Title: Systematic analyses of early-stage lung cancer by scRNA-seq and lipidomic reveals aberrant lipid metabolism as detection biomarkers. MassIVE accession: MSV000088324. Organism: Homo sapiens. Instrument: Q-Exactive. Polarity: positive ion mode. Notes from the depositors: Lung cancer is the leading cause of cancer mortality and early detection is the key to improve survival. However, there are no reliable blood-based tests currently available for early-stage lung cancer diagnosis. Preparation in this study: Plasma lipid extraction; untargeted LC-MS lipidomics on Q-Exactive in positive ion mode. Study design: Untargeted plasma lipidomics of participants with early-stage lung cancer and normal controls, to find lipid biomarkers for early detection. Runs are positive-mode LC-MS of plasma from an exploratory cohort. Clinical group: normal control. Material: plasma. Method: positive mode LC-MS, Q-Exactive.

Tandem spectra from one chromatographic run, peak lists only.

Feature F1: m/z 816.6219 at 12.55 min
<60.0817, 35>
<86.0972, 159>
<125.0003, 88>
<184.0737, 1000>
<185.0771, 32>
<758.5706, 151>
<759.5742, 52>

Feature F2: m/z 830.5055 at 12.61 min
<60.0817, 33>
<86.0972, 230>
<125.0003, 97>
<146.9821, 68>
<184.0738, 1000>
<185.0773, 31>
<647.5025, 30>

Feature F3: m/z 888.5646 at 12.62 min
<86.0972, 174>
<104.1075, 38>
<125.0004, 93>
<184.0738, 1000>
<185.0779, 37>
<830.5257, 170>
<831.5286, 55>

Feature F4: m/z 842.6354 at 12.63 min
<86.0972, 159>
<125.0003, 86>
<184.0737, 1000>
<784.5866, 128>
<785.5895, 45>

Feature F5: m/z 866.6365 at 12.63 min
<60.0817, 30>
<86.0972, 173>
<125.0003, 94>
<184.0737, 1000>
<185.0772, 35>
<808.5865, 151>
<809.5881, 53>

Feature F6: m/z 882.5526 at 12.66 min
<86.0972, 220>
<125.0003, 122>
<184.0738, 1000>
<185.0770, 63>
<882.5445, 59>

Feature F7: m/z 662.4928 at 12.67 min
<57.0708, 85>
<91.9313, 126>
<136.0622, 1000>
<381.1268, 62>
<437.1880, 65>
<493.2491, 92>
<494.2533, 59>
<549.3130, 65>
<605.3801, 47>
<606.3766, 49>
<662.4966, 88>

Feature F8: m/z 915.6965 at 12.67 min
<86.0971, 182>
<125.0003, 89>
<184.0737, 1000>
<185.0775, 46>
<780.5432, 33>
<784.5858, 184>
<785.5861, 54>

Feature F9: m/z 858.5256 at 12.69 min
<60.0817, 34>
<86.0972, 196>
<125.0002, 102>
<184.0737, 1000>
<185.0773, 61>

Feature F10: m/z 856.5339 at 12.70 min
<60.0817, 34>
<86.0972, 196>
<125.0002, 103>
<184.0737, 1000>
<185.0772, 60>
<856.5385, 50>

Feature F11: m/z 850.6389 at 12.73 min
<60.0816, 32>
<86.0972, 179>
<88.1128, 39>
<125.0002, 92>
<184.0737, 1000>
<185.0771, 30>
<792.5914, 122>
<793.5944, 46>

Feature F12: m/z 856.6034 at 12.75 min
<60.0817, 43>
<86.0972, 283>
<125.0003, 110>
<146.9821, 151>
<184.0738, 1000>
<185.0775, 61>
<673.5195, 67>
<797.4995, 44>

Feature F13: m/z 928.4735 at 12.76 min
<86.0972, 243>
<125.0003, 125>
<184.0739, 1000>
<185.0774, 59>
<928.4752, 133>

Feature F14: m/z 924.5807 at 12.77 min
<71.0737, 48>
<71.0864, 48>
<86.0972, 445>
<91.0550, 38>
<95.0861, 43>
<125.0005, 99>
<146.9820, 399>
<184.0738, 1000>
<185.0772, 58>
<651.5334, 44>
<673.5178, 326>
<674.5197, 121>
<797.5099, 92>
<856.5837, 641>
<857.5883, 256>

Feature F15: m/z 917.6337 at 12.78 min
<71.0738, 32>
<86.0972, 237>
<104.1075, 37>
<125.0003, 101>
<184.0739, 1000>
<185.0770, 49>
<899.6212, 33>

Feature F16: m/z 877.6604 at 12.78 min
<86.0972, 236>
<88.1129, 38>
<125.0003, 113>
<146.9821, 72>
<184.0738, 1000>
<185.0771, 46>
<657.5428, 31>
<820.6183, 39>

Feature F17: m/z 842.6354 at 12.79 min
<60.0817, 33>
<86.0972, 150>
<125.0002, 80>
<184.0738, 1000>
<185.0775, 32>
<784.5869, 138>
<785.5910, 53>

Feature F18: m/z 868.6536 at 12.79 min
<86.0972, 164>
<125.0002, 92>
<184.0738, 1000>
<185.0775, 31>
<810.6023, 147>
<811.6051, 51>

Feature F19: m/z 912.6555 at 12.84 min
<86.0972, 158>
<125.0002, 99>
<184.0738, 1000>
<854.6073, 170>
<855.6096, 71>

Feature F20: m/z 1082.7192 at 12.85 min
<88.1128, 1000>
<89.1163, 31>
<341.3052, 38>
<742.4200, 32>
<1082.7212, 229>

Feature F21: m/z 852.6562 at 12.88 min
<60.0817, 31>
<86.0972, 165>
<125.0003, 87>
<184.0738, 1000>
<185.0774, 38>
<794.6069, 151>
<795.6110, 46>

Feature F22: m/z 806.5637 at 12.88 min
<60.0817, 38>
<86.0972, 291>
<125.0003, 101>
<146.9821, 217>
<184.0738, 1000>
<185.0771, 38>
<623.5031, 47>
<747.4895, 46>
<806.5696, 179>

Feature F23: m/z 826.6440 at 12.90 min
<60.0817, 37>
<86.0972, 163>
<125.0002, 89>
<184.0737, 1000>
<185.0773, 34>
<768.5912, 144>
<769.5951, 56>

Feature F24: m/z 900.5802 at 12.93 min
<71.0738, 36>
<81.0705, 34>
<86.0972, 515>
<91.9280, 106>
<91.9342, 110>
<95.0860, 48>
<125.0003, 59>
<146.9821, 462>
<184.0739, 1000>
<185.0778, 110>
<208.0829, 31>
<341.3060, 42>
<489.2433, 35>
<627.5331, 45>
<649.5178, 343>
<650.5182, 109>
<674.6404, 30>
<773.5032, 109>
<832.5858, 772>
<833.5803, 265>

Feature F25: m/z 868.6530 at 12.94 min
<86.0972, 160>
<125.0002, 87>
<184.0737, 1000>
<810.6019, 156>
<811.6051, 49>

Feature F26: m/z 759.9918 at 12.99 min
<60.0817, 37>
<86.0972, 176>
<125.0002, 99>
<184.0737, 1000>

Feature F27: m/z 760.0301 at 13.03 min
<60.0817, 30>
<86.0972, 175>
<125.0003, 91>
<184.0738, 1000>

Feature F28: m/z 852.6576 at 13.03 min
<60.0817, 41>
<86.0972, 199>
<91.9313, 50>
<125.0004, 89>
<184.0739, 1000>
<185.0773, 36>
<794.6048, 111>
<795.6084, 40>

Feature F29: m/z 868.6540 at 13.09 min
<86.0972, 167>
<125.0003, 88>
<184.0738, 1000>
<810.6019, 161>
<811.6057, 56>

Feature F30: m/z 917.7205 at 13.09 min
<86.0972, 173>
<125.0002, 91>
<184.0738, 1000>
<185.0774, 36>
<627.5363, 87>
<786.6030, 214>
<787.6060, 78>

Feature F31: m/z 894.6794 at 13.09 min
<86.0972, 185>
<91.9331, 57>
<125.0005, 93>
<184.0738, 1000>
<836.6176, 143>
<837.6155, 47>

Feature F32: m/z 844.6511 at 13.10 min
<60.0817, 31>
<86.0972, 151>
<125.0003, 88>
<184.0738, 1000>
<786.6028, 154>
<787.6052, 53>

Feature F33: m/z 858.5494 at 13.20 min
<60.0817, 32>
<86.0972, 272>
<125.0002, 102>
<146.9821, 123>
<184.0737, 1000>
<185.0771, 46>
<675.5334, 52>
<799.5242, 37>

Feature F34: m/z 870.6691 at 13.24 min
<86.0972, 157>
<125.0003, 82>
<184.0738, 1000>
<185.0773, 33>
<812.6179, 162>
<813.6221, 64>

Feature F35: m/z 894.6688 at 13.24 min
<86.0972, 174>
<125.0003, 91>
<184.0738, 1000>
<185.0776, 32>
<836.6176, 168>
<837.6210, 63>

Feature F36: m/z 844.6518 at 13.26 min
<86.0972, 147>
<125.0003, 81>
<184.0738, 1000>
<786.6027, 150>
<787.6059, 52>

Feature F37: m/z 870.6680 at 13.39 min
<86.0972, 157>
<125.0002, 87>
<184.0738, 1000>
<185.0774, 35>
<812.6180, 144>
<813.6213, 43>

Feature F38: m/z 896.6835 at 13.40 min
<86.0972, 164>
<125.0002, 89>
<184.0737, 1000>
<185.0774, 41>
<838.6330, 153>
<839.6365, 68>

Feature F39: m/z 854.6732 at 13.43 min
<60.0817, 33>
<86.0972, 151>
<125.0002, 87>
<184.0737, 1000>
<796.6229, 134>
<797.6274, 56>

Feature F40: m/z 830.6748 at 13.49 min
<59.0614, 47>
<60.0817, 30>
<86.0972, 169>
<125.0003, 82>
<184.0738, 1000>
<185.0776, 44>
<772.6223, 137>
<773.6255, 45>
